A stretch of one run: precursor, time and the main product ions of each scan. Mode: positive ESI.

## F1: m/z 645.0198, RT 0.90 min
picco 146.9705 int. 999
picco 431.0820 int. 906
picco 641.5008 int. 883
picco 334.9388 int. 720
picco 373.8219 int. 720
picco 189.0185 int. 627
picco 344.0762 int. 604
picco 265.0691 int. 581
picco 360.9542 int. 581
picco 174.9654 int. 558
picco 380.9082 int. 534
picco 602.9249 int. 534
picco 244.9505 int. 511
picco 539.9901 int. 488
picco 621.9518 int. 465
picco 428.0623 int. 441
picco 460.9850 int. 441
picco 577.2267 int. 441
picco 643.2066 int. 441
picco 282.9712 int. 372
picco 602.0251 int. 372

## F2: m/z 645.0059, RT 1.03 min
picco 413.4091 int. 999
picco 593.5650 int. 956
picco 393.0428 int. 934
picco 624.6941 int. 673
picco 147.0107 int. 630
picco 270.0709 int. 587
picco 347.3701 int. 565
picco 642.1844 int. 565
picco 289.0352 int. 543
picco 641.0047 int. 543
picco 387.8776 int. 521
picco 500.9962 int. 478
picco 281.0220 int. 456
picco 394.7928 int. 456
picco 444.8156 int. 456
picco 502.2845 int. 456
picco 434.0263 int. 434
picco 468.9839 int. 434
picco 528.8967 int. 434
picco 642.9946 int. 434
picco 642.0186 int. 413
picco 393.9680 int. 391
picco 495.0020 int. 391
picco 545.9398 int. 391
picco 620.9035 int. 369
picco 380.0966 int. 348
picco 602.2271 int. 348
picco 616.7595 int. 348

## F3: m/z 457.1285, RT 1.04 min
picco 457.1286 int. 999
picco 311.0117 int. 88
picco 423.0136 int. 85
picco 433.8152 int. 73
picco 331.9465 int. 71
picco 346.1285 int. 71
picco 217.8763 int. 66
picco 379.2091 int. 64
picco 304.0960 int. 62
picco 229.2004 int. 59
picco 255.0016 int. 57
picco 111.0430 int. 54
picco 269.0374 int. 54
picco 306.8470 int. 54
picco 106.0220 int. 52
picco 455.5266 int. 50
picco 278.0990 int. 47
picco 455.1109 int. 47
picco 250.0165 int. 43
picco 301.1740 int. 40
picco 408.9908 int. 40
picco 296.0735 int. 38

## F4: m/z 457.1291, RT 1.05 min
picco 457.1268 int. 999
picco 455.1202 int. 123
picco 255.0849 int. 70
picco 428.9615 int. 70
picco 349.0974 int. 68
picco 421.9606 int. 64
picco 344.9408 int. 62
picco 293.0500 int. 51
picco 295.0742 int. 51
picco 309.9496 int. 51
picco 385.1069 int. 51
picco 443.1157 int. 51
picco 85.0284 int. 49
picco 214.0575 int. 47
picco 203.1759 int. 45
picco 368.8858 int. 45
picco 426.9282 int. 42
picco 315.0408 int. 36

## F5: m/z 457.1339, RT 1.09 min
picco 457.1295 int. 999
picco 455.1178 int. 164
picco 295.0747 int. 82
picco 311.1604 int. 60
picco 224.0970 int. 56
picco 328.9227 int. 56
picco 431.2835 int. 56
picco 323.0090 int. 47
picco 327.9966 int. 45
picco 350.8344 int. 45
picco 372.0641 int. 45
picco 360.9249 int. 44
picco 365.1512 int. 44
picco 396.9745 int. 44
picco 244.0320 int. 42
picco 420.9715 int. 40
picco 203.0224 int. 38
picco 213.1438 int. 38
picco 140.0685 int. 36
picco 197.1008 int. 36
picco 444.8141 int. 35
picco 279.0890 int. 33
picco 411.1685 int. 33
picco 452.5167 int. 29

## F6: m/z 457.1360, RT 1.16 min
picco 457.1307 int. 999
picco 121.9430 int. 75
picco 324.1593 int. 67
picco 140.0653 int. 55
picco 325.0614 int. 55
picco 335.2045 int. 55
picco 413.3746 int. 51
picco 233.0439 int. 49
picco 348.1005 int. 49
picco 408.9505 int. 49
picco 112.0441 int. 47
picco 401.1367 int. 45
picco 321.2094 int. 43
picco 454.1750 int. 41
picco 117.0396 int. 39
picco 295.0707 int. 39
picco 415.1112 int. 34
picco 414.9318 int. 32

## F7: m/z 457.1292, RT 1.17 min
picco 457.1319 int. 999
picco 455.1072 int. 108
picco 295.0792 int. 98
picco 286.0081 int. 57
picco 413.1458 int. 49
picco 281.1219 int. 45
picco 188.0647 int. 42
picco 323.2233 int. 34
picco 383.1414 int. 32
picco 451.8537 int. 27

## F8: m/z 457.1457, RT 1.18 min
picco 455.1236 int. 999
picco 210.0326 int. 564
picco 418.6733 int. 535
picco 195.9723 int. 492
picco 370.1224 int. 449
picco 140.0706 int. 434
picco 323.9025 int. 434
picco 305.0664 int. 420
picco 275.0571 int. 347
picco 295.1898 int. 347
picco 342.0386 int. 347
picco 422.9427 int. 347
picco 288.9018 int. 333
picco 367.9578 int. 333
picco 218.0802 int. 318
picco 295.0915 int. 304
picco 414.7928 int. 304
picco 145.0636 int. 275
picco 345.0548 int. 261

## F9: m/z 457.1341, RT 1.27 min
picco 457.1339 int. 999
picco 140.0694 int. 152
picco 455.1142 int. 116
picco 400.8612 int. 107
picco 165.0539 int. 95
picco 318.8561 int. 86
picco 341.9762 int. 83
picco 370.8920 int. 80
picco 385.0990 int. 80
picco 441.1622 int. 80
picco 347.0974 int. 77
picco 430.8211 int. 74
picco 311.1039 int. 71
picco 325.0520 int. 71
picco 120.0579 int. 59
picco 266.0565 int. 59
picco 295.0728 int. 59
picco 312.8877 int. 54
picco 388.8711 int. 54
picco 437.2096 int. 54
picco 331.2214 int. 48
picco 437.1469 int. 48

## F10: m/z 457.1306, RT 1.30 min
picco 457.1328 int. 999
picco 224.1020 int. 59
picco 371.1182 int. 52
picco 378.8311 int. 52
picco 267.0501 int. 51
picco 293.0454 int. 49
picco 429.8966 int. 49
picco 112.0461 int. 44
picco 203.0880 int. 44
picco 208.0702 int. 44
picco 353.0904 int. 41
picco 162.0305 int. 39
picco 261.8924 int. 37
picco 345.1245 int. 37
picco 376.8269 int. 37
picco 82.0305 int. 34
picco 276.0967 int. 34
picco 278.8792 int. 34
picco 398.1617 int. 34
picco 439.7932 int. 34
picco 455.1144 int. 34
picco 435.2271 int. 33
picco 324.0572 int. 31
picco 295.0775 int. 29
picco 313.0821 int. 28
picco 453.7345 int. 26

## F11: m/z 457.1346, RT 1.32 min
picco 457.1295 int. 999
picco 295.0824 int. 89
picco 414.1249 int. 65
picco 298.0985 int. 60
picco 84.0472 int. 55
picco 131.0535 int. 52
picco 404.0906 int. 52
picco 376.1213 int. 45
picco 158.0123 int. 43
picco 237.0728 int. 40
picco 329.8748 int. 40
picco 242.1177 int. 38
picco 227.0723 int. 35
picco 231.0379 int. 35
picco 252.9536 int. 35
picco 416.1896 int. 35
picco 435.1894 int. 35
picco 214.9164 int. 34
picco 227.0251 int. 34
picco 299.2470 int. 34
picco 422.9005 int. 32
picco 439.9819 int. 32
picco 455.0416 int. 29
picco 266.0524 int. 26
picco 273.3249 int. 26
picco 454.1328 int. 25

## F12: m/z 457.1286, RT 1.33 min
picco 457.1285 int. 999
picco 455.1173 int. 173
picco 416.9580 int. 62
picco 455.1778 int. 45
picco 395.0547 int. 42
picco 218.9206 int. 41
picco 392.0924 int. 40
picco 441.0979 int. 40
picco 349.8694 int. 34
picco 404.4976 int. 34
picco 168.9464 int. 33
picco 230.0139 int. 33
picco 291.0121 int. 33
picco 257.0870 int. 31
picco 224.0485 int. 29
picco 344.2216 int. 29
picco 268.0822 int. 28
picco 358.0884 int. 28
picco 387.8817 int. 28
picco 265.0279 int. 27
picco 347.0834 int. 27
picco 427.8159 int. 25
picco 249.0751 int. 21
picco 174.9895 int. 20
picco 267.0480 int. 20

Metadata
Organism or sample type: Homo sapiens
Mass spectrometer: maXis impact HD
Study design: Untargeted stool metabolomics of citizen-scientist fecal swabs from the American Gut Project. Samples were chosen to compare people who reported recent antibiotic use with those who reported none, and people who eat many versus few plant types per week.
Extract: 90% ethanol-water
Material: stool (fecal swab)
Method: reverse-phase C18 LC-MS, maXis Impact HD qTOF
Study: American Gut Phase 1 - Metabolomics
